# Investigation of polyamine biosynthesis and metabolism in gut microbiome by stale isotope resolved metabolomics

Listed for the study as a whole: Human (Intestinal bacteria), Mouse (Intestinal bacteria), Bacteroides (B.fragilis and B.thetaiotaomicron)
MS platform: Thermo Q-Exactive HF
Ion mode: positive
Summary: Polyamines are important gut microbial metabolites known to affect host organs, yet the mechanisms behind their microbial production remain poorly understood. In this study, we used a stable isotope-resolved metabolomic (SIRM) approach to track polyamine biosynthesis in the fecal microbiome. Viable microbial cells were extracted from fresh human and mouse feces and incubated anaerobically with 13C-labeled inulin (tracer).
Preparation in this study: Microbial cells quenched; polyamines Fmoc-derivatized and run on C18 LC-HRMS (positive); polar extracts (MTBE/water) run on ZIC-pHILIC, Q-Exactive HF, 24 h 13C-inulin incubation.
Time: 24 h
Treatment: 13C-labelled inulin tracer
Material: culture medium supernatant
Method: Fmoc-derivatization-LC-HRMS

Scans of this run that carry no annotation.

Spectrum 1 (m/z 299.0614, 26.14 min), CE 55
strong (>30%): 73.923 115.073 190.216 278.241 281.945

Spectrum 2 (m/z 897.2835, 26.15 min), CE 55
strong (>30%): 73.022 213.129 226.181 243.219 286.135 339.094 531.500 675.120

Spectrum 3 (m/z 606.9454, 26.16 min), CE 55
strong (>30%): 52.598 55.703 59.822 80.903 98.502 139.785 151.728 166.300 434.563 483.338

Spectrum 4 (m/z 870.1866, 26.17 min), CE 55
strong (>30%): 62.298 62.634 64.589 77.612 89.534 94.865 124.221 169.757 820.986

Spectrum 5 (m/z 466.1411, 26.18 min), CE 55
strong (>30%): 52.348 56.589 58.799 61.261 80.599 91.673 148.289 163.807 282.507

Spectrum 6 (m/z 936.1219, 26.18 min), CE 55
strong (>30%): 96.968 99.993 287.990 430.214 478.236 518.078 573.275 656.233

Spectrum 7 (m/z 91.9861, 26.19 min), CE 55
strong (>30%): 50.628 59.623 64.362 73.539 90.262

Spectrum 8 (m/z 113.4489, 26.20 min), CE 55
strong (>30%): 66.772 68.344 70.037 75.788 76.976 108.621

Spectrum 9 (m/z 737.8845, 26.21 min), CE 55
strong (>30%): 53.570 54.588 79.004 81.442 177.715 188.253 315.660 710.125

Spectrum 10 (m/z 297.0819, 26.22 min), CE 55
strong (>30%): 80.515 95.945 143.080 267.291

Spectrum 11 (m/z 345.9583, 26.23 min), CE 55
strong (>30%): 64.027 81.678 130.893 165.353 318.428

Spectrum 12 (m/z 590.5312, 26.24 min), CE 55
strong (>30%): 69.109 70.460 78.302 110.456 131.545 173.808 530.848

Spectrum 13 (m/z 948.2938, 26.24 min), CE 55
strong (>30%): 425.887 450.550 469.694 647.376 650.541 869.957

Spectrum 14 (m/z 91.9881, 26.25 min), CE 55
strong (>30%): 57.056 60.086 64.084 67.005 67.935 78.959 82.893 89.118 90.006 90.018

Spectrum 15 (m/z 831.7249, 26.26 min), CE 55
strong (>30%): 61.952 104.895 191.183 311.755 329.666

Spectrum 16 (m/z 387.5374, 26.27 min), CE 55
strong (>30%): 103.959 111.088 151.031 225.225 226.821

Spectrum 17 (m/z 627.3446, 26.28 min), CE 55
strong (>30%): 123.025 169.910 189.958 214.934 316.022

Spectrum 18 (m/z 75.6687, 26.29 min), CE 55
strong (>30%): 50.109 50.112 65.563 67.403 67.406

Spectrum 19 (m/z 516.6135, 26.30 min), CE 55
strong (>30%): 75.723 78.608 79.894 84.274 200.507

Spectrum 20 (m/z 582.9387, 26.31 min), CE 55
strong (>30%): 242.039 313.138 414.882 517.396

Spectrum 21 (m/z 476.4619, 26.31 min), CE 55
strong (>30%): 169.152 255.891 269.833 293.809 311.226 330.100

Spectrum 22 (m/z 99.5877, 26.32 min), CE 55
strong (>30%): 52.234 53.534 55.786 59.003 59.498 64.458 64.511 67.519 68.780 73.672

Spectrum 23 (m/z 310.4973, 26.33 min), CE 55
strong (>30%): 54.439 64.232 68.782 77.457 88.864 98.486 101.481 104.085 105.739 144.300

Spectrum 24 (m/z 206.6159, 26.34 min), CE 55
strong (>30%): 57.050 58.772 103.253 157.237 195.742

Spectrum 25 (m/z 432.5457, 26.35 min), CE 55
strong (>30%): 170.042 206.873 264.070 375.387

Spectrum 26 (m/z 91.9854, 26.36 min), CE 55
strong (>30%): 50.556 61.573 61.703 76.359

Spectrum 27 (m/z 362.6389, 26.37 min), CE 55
strong (>30%): 55.945 90.001 124.912 149.089 188.143

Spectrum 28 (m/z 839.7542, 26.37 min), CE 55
strong (>30%): 98.918 179.901 335.694 490.729

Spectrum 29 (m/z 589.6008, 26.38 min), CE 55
strong (>30%): 80.957 141.187 245.130 516.585

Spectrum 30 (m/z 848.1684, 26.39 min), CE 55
strong (>30%): 563.458

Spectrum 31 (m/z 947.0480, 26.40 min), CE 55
strong (>30%): 182.938 193.861 217.792 236.108 495.708 514.626 701.305 758.554 846.900 928.956

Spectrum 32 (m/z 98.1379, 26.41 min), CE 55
strong (>30%): 53.880 55.851 56.815 60.926 86.307 93.981

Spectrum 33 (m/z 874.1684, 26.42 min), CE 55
strong (>30%): 152.939 154.052 265.917 513.369 532.127 725.161

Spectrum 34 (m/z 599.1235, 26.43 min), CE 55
strong (>30%): 51.892 54.581 76.256 131.727 148.199 417.851

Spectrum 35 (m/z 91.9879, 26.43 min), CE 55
strong (>30%): 50.718 51.645 66.506 71.595

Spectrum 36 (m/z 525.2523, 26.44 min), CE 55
strong (>30%): 60.005 86.984 123.961 161.883 457.349 500.997

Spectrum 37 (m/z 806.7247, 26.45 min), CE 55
strong (>30%): 289.268 294.960 492.014 670.427 742.025

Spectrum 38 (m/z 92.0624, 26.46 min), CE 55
strong (>30%): 50.930 51.964 53.946 54.070 60.051 64.079 65.987 70.055 73.985 77.939

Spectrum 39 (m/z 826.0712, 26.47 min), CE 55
strong (>30%): 278.759 290.809 449.449 667.027

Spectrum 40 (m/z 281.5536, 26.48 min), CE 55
strong (>30%): 50.072 91.983 162.191 192.034 245.932

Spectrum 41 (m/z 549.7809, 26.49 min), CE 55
strong (>30%): 87.969 344.868 428.476 471.362 541.444

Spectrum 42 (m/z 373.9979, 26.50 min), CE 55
strong (>30%): 57.459 65.207 70.326 117.940 128.447 135.774 141.674

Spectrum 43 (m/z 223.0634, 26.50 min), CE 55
strong (>30%): 50.034 58.896 65.950 142.976

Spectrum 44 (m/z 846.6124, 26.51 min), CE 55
strong (>30%): 66.912 77.147 107.563 353.407 403.146

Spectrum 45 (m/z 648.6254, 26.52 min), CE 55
strong (>30%): 75.907 140.129 370.867 403.134

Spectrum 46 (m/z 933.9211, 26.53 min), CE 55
strong (>30%): 67.938 124.839 648.998 863.912 900.320

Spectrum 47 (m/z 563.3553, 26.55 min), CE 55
strong (>30%): 50.927 193.087 237.963 384.346

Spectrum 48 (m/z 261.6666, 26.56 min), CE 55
strong (>30%): 58.475 59.673 62.061 64.362 87.779 153.171 160.145 184.771

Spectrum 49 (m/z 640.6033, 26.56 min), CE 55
strong (>30%): 51.839 53.654 64.934 94.365 117.490 137.367 198.476 207.660

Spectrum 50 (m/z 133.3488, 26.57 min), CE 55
strong (>30%): 64.850 91.649 101.270 102.468

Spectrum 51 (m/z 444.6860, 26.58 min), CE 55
strong (>30%): 50.093 57.128 57.205 82.331 100.440 108.721 114.012 356.411 421.379

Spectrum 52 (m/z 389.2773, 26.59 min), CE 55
strong (>30%): 62.915 157.207 174.117 198.976 212.959 273.323 286.153

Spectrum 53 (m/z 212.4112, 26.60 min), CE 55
strong (>30%): 53.443 77.850 112.571 117.528 159.452 210.440

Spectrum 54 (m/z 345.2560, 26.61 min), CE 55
strong (>30%): 54.678 61.569 63.377 86.028 174.234 297.860

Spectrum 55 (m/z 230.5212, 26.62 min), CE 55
strong (>30%): 59.400 83.751 97.614 174.543 189.185

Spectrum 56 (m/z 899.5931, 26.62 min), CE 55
strong (>30%): 104.072 127.835 219.103 393.813 426.405 497.603

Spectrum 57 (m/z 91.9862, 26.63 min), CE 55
strong (>30%): 53.263 57.824 59.745 61.280 62.159 65.985 77.805 85.006 87.246

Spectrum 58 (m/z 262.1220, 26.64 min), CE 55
strong (>30%): 52.709 73.686 97.195 102.894 126.605 240.516

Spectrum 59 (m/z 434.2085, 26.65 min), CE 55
strong (>30%): 81.996 137.923 208.246 230.190

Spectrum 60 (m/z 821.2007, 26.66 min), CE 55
strong (>30%): 152.086 195.923 285.689 387.335 442.496 519.776 550.780

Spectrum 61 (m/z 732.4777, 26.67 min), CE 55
strong (>30%): 69.066 102.924 112.904 129.835 248.834 464.974 466.224

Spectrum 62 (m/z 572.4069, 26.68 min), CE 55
strong (>30%): 95.388 114.555 193.402 227.069

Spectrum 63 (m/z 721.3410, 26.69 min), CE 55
strong (>30%): 74.723 105.123 126.615 145.569 280.708 460.621

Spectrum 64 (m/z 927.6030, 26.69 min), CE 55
strong (>30%): 79.081 220.118 385.271 867.245

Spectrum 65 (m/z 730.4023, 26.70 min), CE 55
strong (>30%): 75.909 115.058 187.148 339.312 668.315 703.013

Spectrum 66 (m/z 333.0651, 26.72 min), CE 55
strong (>30%): 57.732 115.208 132.708

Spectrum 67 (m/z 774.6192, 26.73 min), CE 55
strong (>30%): 80.458 82.806 83.716 95.151 118.322 119.581 127.340 156.799 181.512 534.883

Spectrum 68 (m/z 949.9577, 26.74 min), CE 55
strong (>30%): 92.897 222.754 223.925 655.098 938.865

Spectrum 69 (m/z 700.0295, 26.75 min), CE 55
strong (>30%): 58.917 67.974 130.921 212.885 350.290 364.422

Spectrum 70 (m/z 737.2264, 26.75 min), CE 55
strong (>30%): 54.299 59.985 61.678 66.753 67.439 79.447 89.968 103.569 151.284

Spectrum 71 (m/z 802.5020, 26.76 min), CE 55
strong (>30%): 106.910 133.950 213.083 373.665 569.453

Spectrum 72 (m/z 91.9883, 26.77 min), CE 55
strong (>30%): 71.343 74.550

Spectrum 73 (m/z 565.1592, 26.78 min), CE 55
strong (>30%): 55.662 70.392 123.544 161.166 246.420 251.334 306.675

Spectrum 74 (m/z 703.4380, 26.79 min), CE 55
strong (>30%): 90.021 141.125 151.911 153.094 154.203 156.122 597.075

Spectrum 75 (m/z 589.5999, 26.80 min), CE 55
strong (>30%): 79.003 92.060 184.886 239.173 393.274 433.463

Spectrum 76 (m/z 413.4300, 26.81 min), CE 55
strong (>30%): 55.462 65.575 93.145 166.042 288.667 387.008

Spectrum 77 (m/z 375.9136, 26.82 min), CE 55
strong (>30%): 66.599 66.873 67.026 67.333 85.508 105.269 111.487 113.811 210.919 249.913

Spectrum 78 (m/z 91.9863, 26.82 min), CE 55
strong (>30%): 51.660 56.810 67.117 72.976 74.163 79.933 80.654

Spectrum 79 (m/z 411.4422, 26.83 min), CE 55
strong (>30%): 159.967 196.769 265.148 369.024

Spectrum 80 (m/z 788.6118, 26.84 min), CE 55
strong (>30%): 83.909 91.989 101.978 105.046 125.847 764.887

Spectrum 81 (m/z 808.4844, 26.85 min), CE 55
strong (>30%): 87.970 91.986 107.900 165.169 243.218 439.115

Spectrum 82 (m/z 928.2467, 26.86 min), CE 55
strong (>30%): 75.919 254.796 582.398 628.923

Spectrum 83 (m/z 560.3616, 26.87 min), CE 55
strong (>30%): 198.213 339.110 385.340 485.917 530.471 547.455

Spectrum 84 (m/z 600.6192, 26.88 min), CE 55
strong (>30%): 53.428 56.285 88.705 89.977 160.037 461.807

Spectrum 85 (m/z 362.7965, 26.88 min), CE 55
strong (>30%): 63.906 74.107 151.894 157.014

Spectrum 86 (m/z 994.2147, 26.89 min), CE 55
strong (>30%): 156.976 437.266 453.771 569.588

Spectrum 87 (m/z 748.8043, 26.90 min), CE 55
strong (>30%): 73.008 163.055 406.858 465.938

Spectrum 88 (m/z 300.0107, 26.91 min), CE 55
strong (>30%): 50.366 55.711 62.097 135.804

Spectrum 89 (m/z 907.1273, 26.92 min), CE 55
strong (>30%): 68.992 119.257 195.918 318.365 352.529

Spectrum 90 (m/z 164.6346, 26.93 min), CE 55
strong (>30%): 51.867 61.578 61.762 64.309 66.206 107.512

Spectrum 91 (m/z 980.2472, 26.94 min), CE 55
strong (>30%): 79.127 83.732 349.020 577.589

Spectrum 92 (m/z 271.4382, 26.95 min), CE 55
strong (>30%): 50.004 59.017 139.879 252.997

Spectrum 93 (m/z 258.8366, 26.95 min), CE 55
strong (>30%): 65.178 101.850 133.293 169.071 186.545 218.635

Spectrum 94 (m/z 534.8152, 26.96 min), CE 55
strong (>30%): 66.344 80.766 81.773 84.916 417.300

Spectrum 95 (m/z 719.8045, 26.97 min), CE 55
strong (>30%): 250.981 278.289 525.723 533.409

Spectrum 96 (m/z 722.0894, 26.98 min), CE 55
strong (>30%): 168.817 183.045 242.160 431.357 454.899 662.365 684.963 698.653

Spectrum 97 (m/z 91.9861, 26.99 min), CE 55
strong (>30%): 51.893 53.183 62.325 66.927 68.385

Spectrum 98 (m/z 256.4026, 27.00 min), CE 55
strong (>30%): 75.169 77.634 80.137 84.820 106.404 141.465 156.161

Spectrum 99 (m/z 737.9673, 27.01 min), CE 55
strong (>30%): 61.991 83.940 112.890 197.086 271.020 675.526 697.442 724.093

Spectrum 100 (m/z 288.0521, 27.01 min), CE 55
strong (>30%): 68.257 82.331 104.671 170.365 191.755 202.219 212.603 240.449 255.441
